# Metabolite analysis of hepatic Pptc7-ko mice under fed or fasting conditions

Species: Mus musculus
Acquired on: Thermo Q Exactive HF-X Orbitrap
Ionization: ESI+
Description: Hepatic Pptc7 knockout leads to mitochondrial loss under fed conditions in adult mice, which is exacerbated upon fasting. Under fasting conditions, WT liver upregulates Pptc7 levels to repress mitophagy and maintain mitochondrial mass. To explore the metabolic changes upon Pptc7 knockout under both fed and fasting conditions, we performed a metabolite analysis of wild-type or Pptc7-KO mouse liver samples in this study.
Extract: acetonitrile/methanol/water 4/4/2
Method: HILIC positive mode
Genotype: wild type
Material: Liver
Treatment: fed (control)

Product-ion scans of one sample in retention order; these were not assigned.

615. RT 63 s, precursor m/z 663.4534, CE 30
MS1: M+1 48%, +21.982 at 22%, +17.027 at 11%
<pre>
551.3286 = 139
495.2661 = 1000
439.2034 = 428
383.1407 = 86
57.0706 = 28
</pre>

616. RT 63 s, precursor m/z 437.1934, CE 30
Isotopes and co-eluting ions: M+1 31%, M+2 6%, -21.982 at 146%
<pre>
437.1935 = 1000
303.1202 = 26
</pre>

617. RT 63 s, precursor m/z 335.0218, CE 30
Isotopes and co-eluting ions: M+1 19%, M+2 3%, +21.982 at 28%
<pre>
335.0218 = 34
255.0653 = 1000
</pre>

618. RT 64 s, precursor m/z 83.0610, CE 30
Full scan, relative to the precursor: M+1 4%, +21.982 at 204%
<pre>
83.0610 = 1000
56.0502 = 29
55.0549 = 11
</pre>

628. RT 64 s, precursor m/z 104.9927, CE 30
<pre>
61.0848 = 991
60.0816 = 1000
</pre>

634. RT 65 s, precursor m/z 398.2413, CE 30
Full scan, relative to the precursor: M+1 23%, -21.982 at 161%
<pre>
398.4351 = 6
398.2417 = 1000
</pre>

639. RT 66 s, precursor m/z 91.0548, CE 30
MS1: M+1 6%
<pre>
91.0549 = 1000
65.0393 = 177
</pre>

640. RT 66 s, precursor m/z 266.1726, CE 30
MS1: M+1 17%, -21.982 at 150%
<pre>
266.1728 = 1000
136.0619 = 27
</pre>

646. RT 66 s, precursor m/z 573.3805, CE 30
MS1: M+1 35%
<pre>
198.1280 = 1000
181.1013 = 82
106.0656 = 30
91.0548 = 338
</pre>

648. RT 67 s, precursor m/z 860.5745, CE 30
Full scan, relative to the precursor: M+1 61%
<pre>
198.1279 = 1000
181.1012 = 125
106.0656 = 46
91.0548 = 640
</pre>

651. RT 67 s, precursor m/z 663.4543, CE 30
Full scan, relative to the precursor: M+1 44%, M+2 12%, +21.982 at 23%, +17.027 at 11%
<pre>
551.3287 = 132
495.2662 = 1000
439.2035 = 442
383.1408 = 86
57.0706 = 29
</pre>

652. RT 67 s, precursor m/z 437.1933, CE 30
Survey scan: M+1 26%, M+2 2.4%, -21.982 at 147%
<pre>
437.1938 = 1000
303.1204 = 29
</pre>

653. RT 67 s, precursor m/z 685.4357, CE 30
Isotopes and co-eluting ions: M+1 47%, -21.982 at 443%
<pre>
685.4363 = 1000
670.4127 = 6
</pre>

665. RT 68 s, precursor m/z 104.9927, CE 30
<pre>
100.4513 = 876
77.5147 = 896
69.5283 = 934
67.3889 = 1000
64.9687 = 917
59.6315 = 907
58.6506 = 892
50.8638 = 899
</pre>

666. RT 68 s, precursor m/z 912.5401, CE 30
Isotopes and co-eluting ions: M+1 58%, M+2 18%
<pre>
495.2657 = 20
250.0936 = 1000
136.0620 = 992
</pre>

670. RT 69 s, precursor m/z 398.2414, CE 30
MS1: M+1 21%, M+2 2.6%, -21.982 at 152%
<pre>
398.2416 = 1000
</pre>

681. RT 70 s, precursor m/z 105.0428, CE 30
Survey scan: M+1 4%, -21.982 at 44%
<pre>
67.0814 = 1000
59.0691 = 899
55.0150 = 955
</pre>

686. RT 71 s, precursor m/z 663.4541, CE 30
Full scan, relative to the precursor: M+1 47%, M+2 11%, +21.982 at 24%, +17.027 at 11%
<pre>
551.3288 = 131
495.2662 = 1000
439.2035 = 442
383.1407 = 85
57.0706 = 27
</pre>

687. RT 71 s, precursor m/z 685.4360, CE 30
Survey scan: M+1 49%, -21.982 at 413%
<pre>
685.4361 = 1000
670.4141 = 6
</pre>

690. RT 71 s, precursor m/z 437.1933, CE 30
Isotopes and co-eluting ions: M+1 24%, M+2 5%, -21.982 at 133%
<pre>
437.1935 = 1000
303.1201 = 26
</pre>

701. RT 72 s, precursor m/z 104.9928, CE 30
<pre>
101.4183 = 694
83.8992 = 661
70.3054 = 1000
63.8472 = 947
62.5985 = 841
60.2753 = 734
56.7873 = 878
54.2699 = 766
54.2020 = 837
</pre>

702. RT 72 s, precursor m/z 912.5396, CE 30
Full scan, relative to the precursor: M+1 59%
<pre>
250.0936 = 940
136.0620 = 1000
</pre>

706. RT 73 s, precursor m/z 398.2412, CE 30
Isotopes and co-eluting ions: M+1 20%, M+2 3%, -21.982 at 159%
<pre>
398.2417 = 1000
</pre>

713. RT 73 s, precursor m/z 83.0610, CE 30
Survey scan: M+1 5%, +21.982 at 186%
<pre>
83.0611 = 1000
56.0502 = 49
55.0550 = 8
</pre>

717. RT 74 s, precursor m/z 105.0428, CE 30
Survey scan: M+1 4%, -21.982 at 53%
<pre>
61.0849 = 1000
</pre>

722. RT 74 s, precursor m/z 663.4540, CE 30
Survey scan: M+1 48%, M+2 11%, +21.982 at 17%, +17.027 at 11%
<pre>
551.3286 = 133
495.2661 = 1000
439.2034 = 438
383.1406 = 88
57.0706 = 25
</pre>

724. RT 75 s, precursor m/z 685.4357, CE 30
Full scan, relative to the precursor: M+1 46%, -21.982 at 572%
<pre>
685.4360 = 1000
670.4147 = 6
</pre>

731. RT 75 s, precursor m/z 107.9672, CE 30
<pre>
81.0454 = 1000
</pre>

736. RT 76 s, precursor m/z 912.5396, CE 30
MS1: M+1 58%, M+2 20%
<pre>
250.0936 = 997
136.0620 = 1000
</pre>

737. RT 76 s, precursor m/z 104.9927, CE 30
<pre>
90.9286 = 630
62.0526 = 800
61.0848 = 1000
</pre>
